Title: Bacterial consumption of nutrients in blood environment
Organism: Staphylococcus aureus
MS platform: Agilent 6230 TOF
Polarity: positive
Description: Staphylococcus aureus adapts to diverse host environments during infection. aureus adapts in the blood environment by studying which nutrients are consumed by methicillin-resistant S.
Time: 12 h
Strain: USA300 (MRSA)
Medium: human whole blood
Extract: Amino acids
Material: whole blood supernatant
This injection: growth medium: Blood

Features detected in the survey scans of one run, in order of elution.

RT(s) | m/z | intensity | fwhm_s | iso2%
313 | 299.090 | 1.5e4 | 6 | -
313 | 110.059 | 1.3e4 | 344 | -
313 | 272.196 | 1.1e4 | 5 | -
313 | 624.342 | 1.0e4 | 411 | -
313 | 260.163 | 9.5e3 | 11 | -
313 | 239.226 | 9.4e3 | 4 | -
313 | 697.526 | 8.9e3 | 16 | -
313 | 322.197 | 8.1e3 | 5 | -
313 | 672.575 | 7.7e3 | 5 | -
313 | 471.213 | 7.4e3 | 6 | -
314 | 291.049 | 3.3e4 | 5 | -
314 | 250.229 | 2.6e4 | 6 | -
314 | 154.020 | 1.1e4 | 5 | -
314 | 677.338 | 6.8e3 | 258 | -
315 | 193.171 | 3.6e4 | 3 | -
315 | 204.039 | 3.2e4 | 6 | -
315 | 213.144 | 2.4e4 | 4 | -
315 | 141.137 | 1.8e4 | 5 | -
315 | 203.082 | 1.7e4 | 4 | -
315 | 70.065 | 1.6e4 | 6 | -
315 | 238.143 | 1.4e4 | 4 | -
315 | 112.087 | 1.3e4 | 6 | -
315 | 257.175 | 1.2e4 | 4 | -
315 | 186.118 | 1.0e4 | 4 | -
315 | 848.539 | 6.7e3 | 5 | -
316 | 272.027 | 2.4e4 | 4 | -
317 | 55.029 | 2.7e4 | 11 | -
317 | 128.142 | 1.2e4 | 4 | -
317 | 532.394 | 9.4e3 | 10 | -
317 | 736.543 | 7.8e3 | 8 | -
319 | 378.198 | 1.7e4 | 6 | -
319 | 88.110 | 1.2e4 | 13 | -
319 | 80.048 | 9.7e3 | 5 | -
320 | 128.108 | 1.5e4 | 10 | -
321 | 400.313 | 7.3e3 | 36 | -
322 | 87.092 | 3.7e4 | 33 | -
325 | 335.969 | 2.6e4 | 93 | -
325 | 155.068 | 9.9e3 | 65 | -
325 | 1076.792 | 8.4e3 | 75 | -
325 | 872.833 | 8.3e3 | 76 | -
325 | 165.119 | 7.1e3 | 10 | -
326 | 1178.771 | 2.4e4 | 81 | -
326 | 241.021 | 2.3e4 | 136 | -
326 | 771.856 | 7.7e3 | 82 | -
326 | 703.869 | 7.1e3 | 87 | -
327 | 974.812 | 3.5e4 | 83 | -
327 | 164.090 | 3.2e4 | 225 | -
327 | 940.819 | 9.4e3 | 74 | -
327 | 458.385 | 8.6e3 | 9 | -
327 | 1144.779 | 7.5e3 | 73 | -
330 | 1042.798 | 3.3e4 | 80 | -
330 | 1110.785 | 2.9e4 | 80 | -
331 | 132.075 | 3.3e4 | 26 | -
331 | 108.080 | 1.8e4 | 22 | -
331 | 1008.805 | 8.7e3 | 75 | -
332 | 502.335 | 1.0e4 | 14 | -
332 | 88.106 | 9.0e3 | 8 | -
333 | 267.981 | 2.8e4 | 91 | -
333 | 352.984 | 1.2e4 | 93 | -
333 | 295.211 | 7.3e3 | 18 | -
336 | 88.111 | 9.1e3 | 50 | -
338 | 284.996 | 1.4e4 | 91 | -
339 | 682.330 | 2.6e4 | 14 | -
339 | 634.311 | 1.8e4 | 12 | -
339 | 568.339 | 1.7e4 | 15 | -
340 | 750.313 | 1.6e4 | 16 | -
340 | 525.377 | 9.4e3 | 13 | -
340 | 818.312 | 6.8e3 | 12 | -
341 | 227.958 | 9.9e3 | 90 | -
342 | 322.187 | 6.5e3 | 13 | -
343 | 363.934 | 6.6e3 | 97 | -
343 | 793.545 | 6.5e3 | 43 | -
345 | 680.314 | 1.6e4 | 15 | -
345 | 522.357 | 1.4e4 | 16 | -
345 | 748.301 | 7.9e3 | 15 | -
347 | 532.349 | 1.6e4 | 19 | -
350 | 678.301 | 2.0e4 | 14 | -
350 | 258.036 | 2.0e4 | 138 | -
350 | 746.290 | 9.7e3 | 12 | -
354 | 790.274 | 2.3e4 | 15 | -
354 | 207.209 | 1.9e4 | 17 | -
354 | 994.232 | 7.1e3 | 14 | -
355 | 217.009 | 3.4e4 | 146 | -
355 | 858.259 | 1.6e4 | 14 | -
355 | 502.334 | 1.1e4 | 13 | -
355 | 530.328 | 6.6e3 | 13 | -
355 | 590.325 | 6.5e3 | 13 | -
356 | 534.302 | 9.6e3 | 17 | -
356 | 926.246 | 9.5e3 | 15 | -
357 | 791.279 | 7.4e3 | 16 | -
362 | 524.376 | 2.7e4 | 16 | -
362 | 568.339 | 1.9e4 | 12 | -
362 | 818.313 | 7.6e3 | 10 | -
363 | 516.302 | 1.8e4 | 22 | -
363 | 634.313 | 1.6e4 | 13 | -
364 | 682.330 | 2.5e4 | 14 | 11
365 | 504.314 | 8.3e3 | 9 | -
367 | 748.301 | 8.8e3 | 13 | -
368 | 522.357 | 1.6e4 | 14 | -
368 | 530.356 | 1.1e4 | 13 | -
